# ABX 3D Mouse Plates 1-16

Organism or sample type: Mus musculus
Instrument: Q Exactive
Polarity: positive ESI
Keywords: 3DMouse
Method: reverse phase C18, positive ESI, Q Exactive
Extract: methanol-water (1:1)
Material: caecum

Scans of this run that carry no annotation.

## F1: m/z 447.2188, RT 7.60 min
<msms>
<peak mz="71.0860" intensity="36"/>
<peak mz="81.0700" intensity="38"/>
<peak mz="98.9844" intensity="325"/>
<peak mz="125.8685" intensity="43"/>
<peak mz="134.9821" intensity="88"/>
<peak mz="154.9438" intensity="59"/>
<peak mz="155.0107" intensity="879"/>
<peak mz="168.9578" intensity="166"/>
<peak mz="172.9527" intensity="44"/>
<peak mz="182.0813" intensity="43"/>
<peak mz="183.0418" intensity="1000"/>
<peak mz="184.0735" intensity="223"/>
<peak mz="186.9683" intensity="925"/>
<peak mz="204.9790" intensity="373"/>
<peak mz="313.2722" intensity="53"/>
<peak mz="343.9080" intensity="40"/>
<peak mz="433.2068" intensity="65"/>
</msms>

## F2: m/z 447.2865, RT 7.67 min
<msms>
<peak mz="95.0856" intensity="21"/>
<peak mz="98.9842" intensity="351"/>
<peak mz="134.9818" intensity="22"/>
<peak mz="155.0105" intensity="879"/>
<peak mz="168.9575" intensity="70"/>
<peak mz="183.0418" intensity="1000"/>
<peak mz="184.0736" intensity="48"/>
<peak mz="186.9679" intensity="326"/>
<peak mz="204.9786" intensity="120"/>
<peak mz="299.2330" intensity="23"/>
<peak mz="313.2736" intensity="42"/>
<peak mz="433.2050" intensity="62"/>
</msms>

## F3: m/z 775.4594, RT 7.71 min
<msms>
<peak mz="150.9468" intensity="40"/>
<peak mz="154.9419" intensity="33"/>
<peak mz="168.9572" intensity="252"/>
<peak mz="184.0754" intensity="34"/>
<peak mz="186.9679" intensity="1000"/>
<peak mz="204.9785" intensity="322"/>
<peak mz="212.9835" intensity="54"/>
<peak mz="221.8388" intensity="24"/>
<peak mz="224.9830" intensity="213"/>
<peak mz="242.9932" intensity="200"/>
<peak mz="295.2961" intensity="22"/>
<peak mz="367.1951" intensity="31"/>
<peak mz="415.1931" intensity="25"/>
<peak mz="431.8616" intensity="25"/>
<peak mz="433.2025" intensity="208"/>
<peak mz="447.2182" intensity="623"/>
<peak mz="447.2794" intensity="46"/>
<peak mz="448.2207" intensity="36"/>
<peak mz="451.2157" intensity="41"/>
<peak mz="465.2290" intensity="122"/>
<peak mz="635.9193" intensity="24"/>
</msms>

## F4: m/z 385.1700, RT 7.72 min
<msms>
<peak mz="131.0003" intensity="158"/>
<peak mz="140.9846" intensity="283"/>
<peak mz="143.0002" intensity="193"/>
<peak mz="155.0002" intensity="246"/>
<peak mz="157.0164" intensity="151"/>
<peak mz="167.0000" intensity="164"/>
<peak mz="169.0161" intensity="272"/>
<peak mz="170.9952" intensity="217"/>
<peak mz="174.9902" intensity="469"/>
<peak mz="177.0210" intensity="153"/>
<peak mz="185.0108" intensity="230"/>
<peak mz="186.9902" intensity="152"/>
<peak mz="189.0058" intensity="1000"/>
<peak mz="190.9993" intensity="156"/>
<peak mz="203.0212" intensity="176"/>
<peak mz="205.0152" intensity="182"/>
<peak mz="209.0110" intensity="214"/>
<peak mz="211.0265" intensity="277"/>
<peak mz="215.0201" intensity="196"/>
<peak mz="223.0268" intensity="173"/>
<peak mz="237.0422" intensity="161"/>
<peak mz="385.1681" intensity="782"/>
</msms>

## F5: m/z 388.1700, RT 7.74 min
<msms>
<peak mz="132.9955" intensity="73"/>
<peak mz="142.9799" intensity="362"/>
<peak mz="144.9954" intensity="249"/>
<peak mz="156.9960" intensity="107"/>
<peak mz="159.0114" intensity="180"/>
<peak mz="168.9960" intensity="187"/>
<peak mz="171.0114" intensity="280"/>
<peak mz="172.9906" intensity="291"/>
<peak mz="176.9852" intensity="387"/>
<peak mz="179.0165" intensity="105"/>
<peak mz="187.0059" intensity="219"/>
<peak mz="191.0013" intensity="1000"/>
<peak mz="192.9963" intensity="86"/>
<peak mz="205.0163" intensity="188"/>
<peak mz="205.0331" intensity="84"/>
<peak mz="207.0114" intensity="100"/>
<peak mz="211.0070" intensity="143"/>
<peak mz="213.0217" intensity="221"/>
<peak mz="217.0171" intensity="265"/>
<peak mz="225.0214" intensity="97"/>
<peak mz="239.0372" intensity="71"/>
<peak mz="388.1657" intensity="206"/>
</msms>

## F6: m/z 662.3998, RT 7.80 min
<msms>
<peak mz="55.9349" intensity="221"/>
<peak mz="72.9375" intensity="57"/>
<peak mz="90.9475" intensity="88"/>
<peak mz="154.0076" intensity="49"/>
<peak mz="155.9864" intensity="53"/>
<peak mz="164.9992" intensity="56"/>
<peak mz="165.9713" intensity="193"/>
<peak mz="179.9873" intensity="64"/>
<peak mz="183.9821" intensity="179"/>
<peak mz="196.0181" intensity="62"/>
<peak mz="220.0181" intensity="45"/>
<peak mz="227.0354" intensity="49"/>
<peak mz="239.0370" intensity="154"/>
<peak mz="287.0723" intensity="46"/>
<peak mz="340.1495" intensity="89"/>
<peak mz="357.1521" intensity="48"/>
<peak mz="358.1597" intensity="341"/>
<peak mz="359.1667" intensity="1000"/>
<peak mz="360.1709" intensity="70"/>
<peak mz="384.3667" intensity="43"/>
<peak mz="565.8853" intensity="43"/>
<peak mz="624.6539" intensity="51"/>
</msms>

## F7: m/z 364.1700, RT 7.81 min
<msms>
<peak mz="132.9955" intensity="529"/>
<peak mz="142.9800" intensity="404"/>
<peak mz="144.9954" intensity="296"/>
<peak mz="156.9957" intensity="393"/>
<peak mz="159.0112" intensity="460"/>
<peak mz="168.9955" intensity="312"/>
<peak mz="171.0110" intensity="491"/>
<peak mz="176.9856" intensity="646"/>
<peak mz="183.0114" intensity="317"/>
<peak mz="185.0261" intensity="306"/>
<peak mz="187.0059" intensity="616"/>
<peak mz="191.0011" intensity="1000"/>
<peak mz="203.0010" intensity="433"/>
<peak mz="205.0165" intensity="436"/>
<peak mz="211.0067" intensity="265"/>
<peak mz="213.0219" intensity="506"/>
<peak mz="225.0221" intensity="421"/>
<peak mz="227.0380" intensity="341"/>
<peak mz="231.0323" intensity="820"/>
<peak mz="265.0533" intensity="365"/>
<peak mz="267.0699" intensity="243"/>
<peak mz="364.1656" intensity="351"/>
</msms>

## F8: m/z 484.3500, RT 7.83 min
<msms>
<peak mz="56.9754" intensity="30"/>
<peak mz="86.1033" intensity="35"/>
<peak mz="103.9174" intensity="39"/>
<peak mz="316.1396" intensity="40"/>
<peak mz="321.2766" intensity="448"/>
<peak mz="443.1195" intensity="87"/>
<peak mz="484.3524" intensity="1000"/>
</msms>

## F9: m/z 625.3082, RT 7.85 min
<msms>
<peak mz="86.0964" intensity="29"/>
<peak mz="104.1071" intensity="177"/>
<peak mz="124.9380" intensity="48"/>
<peak mz="269.0161" intensity="1000"/>
<peak mz="302.0664" intensity="25"/>
<peak mz="328.6598" intensity="25"/>
<peak mz="331.1724" intensity="103"/>
<peak mz="345.1533" intensity="39"/>
<peak mz="347.1681" intensity="111"/>
<peak mz="375.8973" intensity="25"/>
<peak mz="377.1421" intensity="91"/>
<peak mz="463.2187" intensity="393"/>
<peak mz="464.2178" intensity="32"/>
<peak mz="567.3316" intensity="36"/>
<peak mz="625.3079" intensity="125"/>
</msms>

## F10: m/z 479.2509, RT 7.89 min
<msms>
<peak mz="62.9822" intensity="423"/>
<peak mz="124.9376" intensity="269"/>
<peak mz="156.9639" intensity="404"/>
<peak mz="187.9455" intensity="36"/>
<peak mz="196.9956" intensity="75"/>
<peak mz="447.2249" intensity="726"/>
<peak mz="448.2279" intensity="58"/>
<peak mz="479.2512" intensity="1000"/>
</msms>

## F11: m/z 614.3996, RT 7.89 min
<msms>
<peak mz="55.9349" intensity="63"/>
<peak mz="58.0504" intensity="33"/>
<peak mz="72.9374" intensity="40"/>
<peak mz="90.9476" intensity="33"/>
<peak mz="103.9987" intensity="28"/>
<peak mz="104.9171" intensity="29"/>
<peak mz="109.0612" intensity="32"/>
<peak mz="110.9116" intensity="31"/>
<peak mz="124.8954" intensity="32"/>
<peak mz="151.9764" intensity="52"/>
<peak mz="165.9714" intensity="78"/>
<peak mz="263.0725" intensity="44"/>
<peak mz="264.8181" intensity="37"/>
<peak mz="275.0730" intensity="142"/>
<peak mz="277.0880" intensity="79"/>
<peak mz="278.0964" intensity="78"/>
<peak mz="295.1011" intensity="49"/>
<peak mz="332.1429" intensity="78"/>
<peak mz="334.1591" intensity="1000"/>
<peak mz="335.1632" intensity="177"/>
<peak mz="348.1299" intensity="40"/>
<peak mz="357.7797" intensity="39"/>
</msms>

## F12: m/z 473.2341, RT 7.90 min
<msms>
<peak mz="63.0656" intensity="26"/>
<peak mz="134.9818" intensity="60"/>
<peak mz="155.0098" intensity="41"/>
<peak mz="168.9578" intensity="187"/>
<peak mz="172.9528" intensity="33"/>
<peak mz="186.9679" intensity="1000"/>
<peak mz="204.9786" intensity="320"/>
<peak mz="242.9942" intensity="33"/>
<peak mz="326.2180" intensity="27"/>
<peak mz="441.2104" intensity="55"/>
<peak mz="459.2141" intensity="125"/>
<peak mz="473.2393" intensity="246"/>
</msms>

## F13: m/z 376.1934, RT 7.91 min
<msms>
<peak mz="55.9349" intensity="38"/>
<peak mz="67.0546" intensity="27"/>
<peak mz="90.9479" intensity="32"/>
<peak mz="108.0999" intensity="22"/>
<peak mz="123.0442" intensity="60"/>
<peak mz="165.9715" intensity="39"/>
<peak mz="264.0806" intensity="31"/>
<peak mz="278.0982" intensity="27"/>
<peak mz="331.1358" intensity="36"/>
<peak mz="333.1512" intensity="201"/>
<peak mz="334.1591" intensity="314"/>
<peak mz="335.1661" intensity="1000"/>
<peak mz="336.1719" intensity="53"/>
<peak mz="353.1786" intensity="135"/>
<peak mz="376.1924" intensity="57"/>
</msms>

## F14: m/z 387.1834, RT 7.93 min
<msms>
<peak mz="131.0004" intensity="183"/>
<peak mz="140.9848" intensity="180"/>
<peak mz="143.0007" intensity="105"/>
<peak mz="155.0004" intensity="162"/>
<peak mz="157.0163" intensity="159"/>
<peak mz="169.0162" intensity="133"/>
<peak mz="170.9957" intensity="153"/>
<peak mz="174.9903" intensity="594"/>
<peak mz="181.0162" intensity="107"/>
<peak mz="185.0108" intensity="241"/>
<peak mz="189.0057" intensity="1000"/>
<peak mz="191.0009" intensity="155"/>
<peak mz="191.0363" intensity="85"/>
<peak mz="199.0258" intensity="215"/>
<peak mz="201.0060" intensity="130"/>
<peak mz="203.0211" intensity="260"/>
<peak mz="205.0158" intensity="172"/>
<peak mz="213.0421" intensity="132"/>
<peak mz="215.0205" intensity="101"/>
<peak mz="231.0687" intensity="117"/>
<peak mz="239.0583" intensity="145"/>
<peak mz="387.1855" intensity="458"/>
</msms>

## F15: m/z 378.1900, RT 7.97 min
<msms>
<peak mz="52.9400" intensity="59"/>
<peak mz="155.0004" intensity="91"/>
<peak mz="155.0117" intensity="76"/>
<peak mz="169.0163" intensity="117"/>
<peak mz="170.9948" intensity="105"/>
<peak mz="174.9899" intensity="387"/>
<peak mz="181.0527" intensity="90"/>
<peak mz="185.0106" intensity="318"/>
<peak mz="189.0060" intensity="1000"/>
<peak mz="203.0205" intensity="100"/>
<peak mz="211.0259" intensity="247"/>
<peak mz="215.0218" intensity="163"/>
<peak mz="225.0419" intensity="137"/>
<peak mz="239.0582" intensity="125"/>
<peak mz="243.0514" intensity="81"/>
<peak mz="253.0731" intensity="135"/>
<peak mz="267.0877" intensity="73"/>
<peak mz="324.0320" intensity="91"/>
<peak mz="335.1530" intensity="292"/>
<peak mz="336.1694" intensity="102"/>
<peak mz="337.1675" intensity="980"/>
<peak mz="347.6875" intensity="75"/>
</msms>

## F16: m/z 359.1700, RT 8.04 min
<msms>
<peak mz="55.9348" intensity="70"/>
<peak mz="61.9350" intensity="40"/>
<peak mz="72.9376" intensity="51"/>
<peak mz="90.9478" intensity="77"/>
<peak mz="115.9639" intensity="45"/>
<peak mz="116.8707" intensity="46"/>
<peak mz="117.9599" intensity="345"/>
<peak mz="135.9703" intensity="94"/>
<peak mz="150.9841" intensity="59"/>
<peak mz="165.0003" intensity="102"/>
<peak mz="183.9819" intensity="79"/>
<peak mz="209.0270" intensity="44"/>
<peak mz="213.0368" intensity="54"/>
<peak mz="271.8495" intensity="47"/>
<peak mz="323.9047" intensity="45"/>
<peak mz="357.1508" intensity="57"/>
<peak mz="359.1673" intensity="1000"/>
</msms>

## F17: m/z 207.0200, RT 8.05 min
<msms>
<peak mz="115.9641" intensity="1000"/>
<peak mz="116.9722" intensity="58"/>
<peak mz="133.9747" intensity="389"/>
<peak mz="156.9907" intensity="60"/>
<peak mz="165.9910" intensity="57"/>
<peak mz="184.0016" intensity="119"/>
</msms>

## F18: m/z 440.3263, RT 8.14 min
<msms>
<peak mz="108.8843" intensity="7"/>
<peak mz="113.0002" intensity="18"/>
<peak mz="158.0341" intensity="204"/>
<peak mz="159.0372" intensity="8"/>
<peak mz="160.0497" intensity="17"/>
<peak mz="199.0736" intensity="10"/>
<peak mz="229.2409" intensity="8"/>
<peak mz="254.9132" intensity="8"/>
<peak mz="285.0085" intensity="9"/>
<peak mz="305.2811" intensity="126"/>
<peak mz="440.3264" intensity="1000"/>
</msms>

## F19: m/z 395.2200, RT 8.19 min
<msms>
<peak mz="116.9720" intensity="465"/>
<peak mz="116.9845" intensity="271"/>
<peak mz="131.0003" intensity="229"/>
<peak mz="145.0161" intensity="238"/>
<peak mz="157.0162" intensity="141"/>
<peak mz="158.9952" intensity="348"/>
<peak mz="167.0369" intensity="144"/>
<peak mz="170.9951" intensity="186"/>
<peak mz="173.0110" intensity="616"/>
<peak mz="174.9902" intensity="744"/>
<peak mz="177.0058" intensity="522"/>
<peak mz="181.0524" intensity="163"/>
<peak mz="185.0110" intensity="216"/>
<peak mz="187.0266" intensity="253"/>
<peak mz="189.0058" intensity="842"/>
<peak mz="191.0213" intensity="220"/>
<peak mz="195.0681" intensity="143"/>
<peak mz="203.0211" intensity="262"/>
<peak mz="209.0834" intensity="172"/>
<peak mz="313.1669" intensity="336"/>
<peak mz="331.1778" intensity="1000"/>
<peak mz="349.1890" intensity="564"/>
</msms>

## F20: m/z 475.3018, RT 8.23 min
<msms>
<peak mz="57.0704" intensity="231"/>
<peak mz="86.0754" intensity="42"/>
<peak mz="134.9820" intensity="243"/>
<peak mz="189.9518" intensity="51"/>
<peak mz="233.1719" intensity="43"/>
<peak mz="251.0469" intensity="986"/>
<peak mz="307.1091" intensity="713"/>
<peak mz="341.3083" intensity="65"/>
<peak mz="349.1610" intensity="46"/>
<peak mz="355.4280" intensity="48"/>
<peak mz="363.1726" intensity="1000"/>
<peak mz="364.1756" intensity="56"/>
<peak mz="419.2372" intensity="99"/>
<peak mz="424.4273" intensity="47"/>
</msms>

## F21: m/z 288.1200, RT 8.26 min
<msms>
<peak mz="111.9411" intensity="41"/>
<peak mz="118.9680" intensity="42"/>
<peak mz="163.9610" intensity="45"/>
<peak mz="218.0457" intensity="45"/>
<peak mz="235.8949" intensity="50"/>
<peak mz="236.8969" intensity="262"/>
<peak mz="237.8940" intensity="194"/>
<peak mz="241.8757" intensity="52"/>
<peak mz="263.8904" intensity="55"/>
<peak mz="264.8916" intensity="174"/>
<peak mz="265.8877" intensity="88"/>
<peak mz="288.1241" intensity="1000"/>
</msms>

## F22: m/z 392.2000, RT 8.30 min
<msms>
<peak mz="132.9960" intensity="212"/>
<peak mz="142.9798" intensity="161"/>
<peak mz="144.9954" intensity="155"/>
<peak mz="159.0114" intensity="176"/>
<peak mz="168.9957" intensity="89"/>
<peak mz="171.0118" intensity="212"/>
<peak mz="172.9908" intensity="173"/>
<peak mz="176.9857" intensity="739"/>
<peak mz="179.0165" intensity="78"/>
<peak mz="185.0266" intensity="159"/>
<peak mz="187.0063" intensity="252"/>
<peak mz="191.0012" intensity="1000"/>
<peak mz="192.0037" intensity="97"/>
<peak mz="193.0321" intensity="95"/>
<peak mz="201.0226" intensity="283"/>
<peak mz="203.0017" intensity="159"/>
<peak mz="205.0159" intensity="410"/>
<peak mz="217.0173" intensity="143"/>
<peak mz="241.0530" intensity="289"/>
<peak mz="242.0567" intensity="89"/>
<peak mz="253.0530" intensity="104"/>
<peak mz="293.0838" intensity="79"/>
</msms>

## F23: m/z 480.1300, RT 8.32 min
<msms>
<peak mz="57.9353" intensity="158"/>
<peak mz="62.9821" intensity="792"/>
<peak mz="74.9380" intensity="95"/>
<peak mz="124.9375" intensity="416"/>
<peak mz="153.9923" intensity="298"/>
<peak mz="156.9637" intensity="799"/>
<peak mz="196.9952" intensity="123"/>
<peak mz="244.9404" intensity="81"/>
<peak mz="266.9251" intensity="97"/>
<peak mz="274.9474" intensity="84"/>
<peak mz="298.9530" intensity="87"/>
<peak mz="312.9688" intensity="92"/>
<peak mz="344.9940" intensity="81"/>
<peak mz="362.9820" intensity="86"/>
<peak mz="417.0681" intensity="140"/>
<peak mz="431.0473" intensity="119"/>
<peak mz="435.0770" intensity="129"/>
<peak mz="438.1096" intensity="111"/>
<peak mz="447.2242" intensity="1000"/>
<peak mz="448.2275" intensity="409"/>
<peak mz="449.0560" intensity="114"/>
<peak mz="453.0861" intensity="86"/>
</msms>

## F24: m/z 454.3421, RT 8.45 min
<msms>
<peak mz="172.0496" intensity="157"/>
<peak mz="173.0213" intensity="7"/>
<peak mz="210.0466" intensity="6"/>
<peak mz="213.0886" intensity="36"/>
<peak mz="305.2814" intensity="109"/>
<peak mz="313.2747" intensity="6"/>
<peak mz="386.1941" intensity="6"/>
<peak mz="454.3422" intensity="1000"/>
</msms>

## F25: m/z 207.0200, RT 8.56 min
<msms>
<peak mz="115.9642" intensity="1000"/>
<peak mz="116.9722" intensity="55"/>
<peak mz="133.9747" intensity="354"/>
<peak mz="156.9908" intensity="60"/>
<peak mz="165.9911" intensity="67"/>
<peak mz="184.0017" intensity="111"/>
</msms>

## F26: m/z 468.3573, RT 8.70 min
<msms>
<peak mz="52.0065" intensity="46"/>
<peak mz="86.0965" intensity="53"/>
<peak mz="184.0736" intensity="940"/>
<peak mz="186.0653" intensity="123"/>
<peak mz="227.2223" intensity="54"/>
<peak mz="305.2807" intensity="65"/>
<peak mz="367.0712" intensity="56"/>
<peak mz="468.3580" intensity="1000"/>
</msms>

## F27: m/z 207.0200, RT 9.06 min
<msms>
<peak mz="113.9638" intensity="26"/>
<peak mz="115.9642" intensity="1000"/>
<peak mz="116.9723" intensity="54"/>
<peak mz="133.9747" intensity="382"/>
<peak mz="156.9909" intensity="62"/>
<peak mz="165.9911" intensity="65"/>
<peak mz="184.0017" intensity="109"/>
</msms>

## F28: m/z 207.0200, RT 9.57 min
<msms>
<peak mz="115.9642" intensity="1000"/>
<peak mz="116.9725" intensity="42"/>
<peak mz="133.9748" intensity="372"/>
<peak mz="156.9909" intensity="70"/>
<peak mz="165.9911" intensity="64"/>
<peak mz="184.0017" intensity="127"/>
</msms>

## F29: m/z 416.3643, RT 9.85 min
<msms>
<peak mz="74.9276" intensity="22"/>
<peak mz="90.9711" intensity="24"/>
<peak mz="150.0678" intensity="148"/>
<peak mz="151.0755" intensity="1000"/>
<peak mz="152.0806" intensity="111"/>
<peak mz="163.0753" intensity="26"/>
<peak mz="165.0916" intensity="30"/>
<peak mz="177.0913" intensity="154"/>
<peak mz="191.1064" intensity="281"/>
<peak mz="205.1229" intensity="108"/>
<peak mz="231.0278" intensity="26"/>
<peak mz="326.1210" intensity="25"/>
<peak mz="327.1066" intensity="27"/>
<peak mz="416.3647" intensity="361"/>
</msms>

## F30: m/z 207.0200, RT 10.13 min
<msms>
<peak mz="115.9641" intensity="1000"/>
<peak mz="116.9721" intensity="65"/>
<peak mz="133.9748" intensity="344"/>
<peak mz="156.9913" intensity="72"/>
<peak mz="165.1138" intensity="43"/>
<peak mz="165.9917" intensity="60"/>
<peak mz="184.0017" intensity="143"/>
</msms>

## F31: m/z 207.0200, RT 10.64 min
<msms>
<peak mz="115.9641" intensity="1000"/>
<peak mz="116.9720" intensity="58"/>
<peak mz="133.9747" intensity="444"/>
<peak mz="148.0863" intensity="25"/>
<peak mz="156.9909" intensity="80"/>
<peak mz="165.9912" intensity="74"/>
<peak mz="184.0020" intensity="124"/>
</msms>
